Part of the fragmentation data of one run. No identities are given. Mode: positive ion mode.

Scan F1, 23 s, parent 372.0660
90.977[113]
98.985[1000]
101.060[62]
111.044[101]
124.024[62]
129.054[151]
130.058[86]
147.065[113]
174.992[407]
185.122[59]
187.979[59]
211.946[68]
251.001[306]
272.232[56]
306.134[67]
306.192[260]
306.228[164]
327.005[67]

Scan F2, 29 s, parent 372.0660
90.977[54]
98.985[1000]
111.044[103]
129.055[107]
147.065[78]
160.865[49]
163.118[46]
174.992[426]
183.097[46]
204.230[41]
251.001[229]
299.917[45]
306.161[57]
306.213[194]
306.250[126]
325.873[87]
327.006[98]

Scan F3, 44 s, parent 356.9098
90.977[1000]
220.934[839]
287.885[34]
288.922[369]

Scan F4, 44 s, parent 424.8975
90.977[1000]
106.951[64]
158.964[42]
220.934[691]
288.922[509]
288.954[35]
289.041[57]
306.204[36]
306.235[45]
306.264[38]

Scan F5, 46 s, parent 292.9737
118.086[122]
156.998[477]
178.980[160]
181.010[1000]
207.991[68]
224.986[69]
265.042[39]

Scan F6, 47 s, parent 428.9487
80.078[45]
90.977[467]
156.998[1000]
158.964[214]
159.027[106]
174.039[387]
178.981[368]
181.010[841]
196.020[72]
202.991[130]
206.022[47]
223.029[70]
224.986[413]
246.968[290]
289.051[68]
293.857[48]
300.962[61]
315.067[75]
335.007[72]
353.166[75]
421.304[50]

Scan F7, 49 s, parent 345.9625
98.985[1000]
152.057[33]
167.093[270]
174.038[33]
174.992[245]
176.989[116]
187.098[31]
210.062[36]
225.967[44]
228.954[103]
234.941[126]
251.000[59]
252.997[132]
300.963[710]
317.966[103]
323.003[46]
329.006[45]
345.961[144]

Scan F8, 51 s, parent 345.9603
98.985[1000]
139.098[54]
167.093[348]
174.992[239]
176.989[119]
180.088[33]
187.098[35]
228.954[80]
234.941[80]
251.000[60]
252.997[133]
300.963[391]
317.966[66]
329.005[42]
345.961[109]

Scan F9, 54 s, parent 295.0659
80.948[36]
113.035[508]
130.061[88]
152.057[49]
159.028[1000]
184.964[73]
202.975[179]
212.959[131]
230.970[117]

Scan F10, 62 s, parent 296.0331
97.076[38]
125.071[60]
159.028[179]
160.032[117]
197.001[43]
204.088[32]
211.016[526]
227.011[373]
229.027[1000]
232.082[32]
245.022[225]
255.006[462]
260.077[34]
273.017[869]
278.088[50]

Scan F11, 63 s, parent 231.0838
95.061[57]
114.056[39]
123.056[40]
130.065[29]
167.081[122]
172.076[826]
184.965[38]
202.974[94]
231.084[1000]

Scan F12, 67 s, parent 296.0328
97.076[41]
125.071[71]
197.001[51]
211.016[490]
227.011[363]
229.027[1000]
245.022[247]
255.006[457]
273.017[918]

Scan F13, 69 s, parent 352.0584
158.060[63]
159.068[38]
176.056[33]
177.138[119]
181.097[92]
213.966[36]
235.004[75]
265.026[43]
267.042[442]
272.947[36]
281.022[60]
283.037[157]
285.053[1000]
301.048[99]
306.004[42]
311.032[594]
324.015[102]
329.043[822]

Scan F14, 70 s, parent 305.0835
90.977[240]
133.026[44]
137.046[60]
151.037[37]
159.028[1000]
180.888[46]
195.043[348]
197.891[156]
208.883[30]
215.902[157]
235.870[67]
241.068[41]
241.881[36]
253.881[561]
258.997[49]
263.900[49]
276.897[130]
281.876[103]
282.013[68]
305.081[583]

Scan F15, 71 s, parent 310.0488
84.960[38]
100.076[273]
111.092[40]
139.086[72]
164.093[82]
167.057[67]
195.021[51]
211.108[88]
216.991[51]
225.011[43]
225.032[633]
240.987[51]
241.026[399]
243.042[1000]
251.009[95]
258.998[90]
259.037[312]
268.991[39]
269.021[804]
287.032[937]
306.166[50]
306.195[42]

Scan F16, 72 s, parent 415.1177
82.945[34]
90.977[55]
111.044[27]
113.955[26]
133.026[89]
171.014[38]
177.033[41]
177.872[24]
195.043[330]
261.073[384]
287.070[56]
296.806[29]
305.080[562]
306.138[53]
306.167[60]
306.197[60]
369.001[68]
411.786[28]
415.117[1000]

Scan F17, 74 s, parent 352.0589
165.102[41]
177.139[63]
181.097[82]
265.027[38]
267.042[512]
270.024[61]
281.022[33]
283.037[236]
285.053[1000]
288.037[62]
301.048[125]
311.032[649]
329.043[896]

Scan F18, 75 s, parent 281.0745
81.045[92]
122.071[350]
123.079[1000]
124.952[74]
135.017[38]
137.046[39]
142.963[31]
151.037[436]
164.093[37]
165.077[169]
165.097[49]
165.113[38]
222.989[69]
234.989[253]
263.097[37]
281.076[159]

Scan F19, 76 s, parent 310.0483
100.076[518]
139.086[90]
167.081[33]
181.966[50]
195.021[48]
211.016[47]
211.108[138]
225.032[676]
241.027[394]
243.043[1000]
258.997[66]
259.038[212]
269.021[672]
287.032[920]
310.049[30]

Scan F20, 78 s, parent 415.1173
90.977[31]
111.044[25]
133.026[75]
151.036[26]
177.033[61]
195.043[280]
249.132[18]
261.073[418]
287.070[94]
305.080[591]
415.117[1000]

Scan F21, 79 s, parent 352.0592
181.097[78]
244.045[39]
265.027[38]
267.042[503]
270.024[61]
281.022[54]
283.037[196]
285.053[1000]
287.032[34]
288.035[74]
299.031[32]
301.047[118]
311.032[586]
329.043[832]

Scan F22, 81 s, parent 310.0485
100.076[198]
122.071[41]
139.087[96]
151.087[38]
167.081[38]
195.022[50]
211.016[66]
211.107[76]
225.032[651]
239.011[43]
241.027[378]
243.043[1000]
259.037[196]
266.058[36]
269.022[682]
287.032[926]
310.048[36]

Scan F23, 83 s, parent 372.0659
90.977[91]
98.985[1000]
129.055[130]
147.066[66]
150.068[48]
174.992[397]
185.108[64]
250.999[237]
277.761[47]
306.106[119]
306.139[204]
327.007[100]
327.168[50]

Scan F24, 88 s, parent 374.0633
90.977[109]
98.984[1000]
125.043[52]
168.094[51]
174.992[356]
176.989[84]
220.821[55]
251.000[106]
252.996[140]
306.084[53]
306.122[172]
306.156[190]
329.005[76]
356.069[61]

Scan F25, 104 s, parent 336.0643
89.060[139]
133.086[34]
151.096[100]
165.102[126]
251.048[565]
265.025[58]
267.043[234]
269.058[1000]
285.053[111]
295.037[705]
306.092[37]
306.133[61]
306.165[43]
313.047[732]
319.284[31]

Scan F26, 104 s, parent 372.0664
90.977[55]
98.985[1000]
111.044[53]
117.911[53]
129.055[113]
150.060[42]
155.078[52]
174.992[389]
250.999[226]
258.007[51]
306.099[85]
306.134[189]
306.163[69]
327.009[82]
331.059[46]

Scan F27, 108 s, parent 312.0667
150.077[1000]
153.102[32]
158.060[141]
200.995[33]
219.006[59]
227.047[201]
243.043[197]
245.058[417]
261.052[139]
271.037[178]
289.048[631]
306.127[31]
306.158[48]

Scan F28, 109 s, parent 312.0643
150.077[1000]
153.102[36]
158.060[173]
200.996[38]
219.005[41]
227.048[219]
243.043[250]
245.058[453]
261.053[158]
271.037[200]
289.048[700]
306.129[42]
306.161[42]

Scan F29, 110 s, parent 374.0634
90.977[72]
98.985[1000]
117.995[43]
174.992[189]
176.989[121]
185.997[55]
187.045[53]
251.000[59]
252.997[72]
327.870[49]
329.006[92]

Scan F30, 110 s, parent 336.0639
89.060[107]
90.977[37]
151.096[97]
165.102[142]
179.117[30]
251.047[654]
265.027[44]
267.042[241]
269.058[1000]
283.037[38]
285.052[130]
295.037[640]
295.073[33]
306.099[42]
306.132[76]
306.162[35]
313.048[850]
319.283[39]

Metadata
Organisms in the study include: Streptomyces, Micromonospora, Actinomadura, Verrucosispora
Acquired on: Q Exactive
Sample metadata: medium: medium A1; strain: PTE-012; extract: ethyl acetate; material: bacterial culture crude extract; method: Q Exactive, C18, positive mode; time: 7 days
Data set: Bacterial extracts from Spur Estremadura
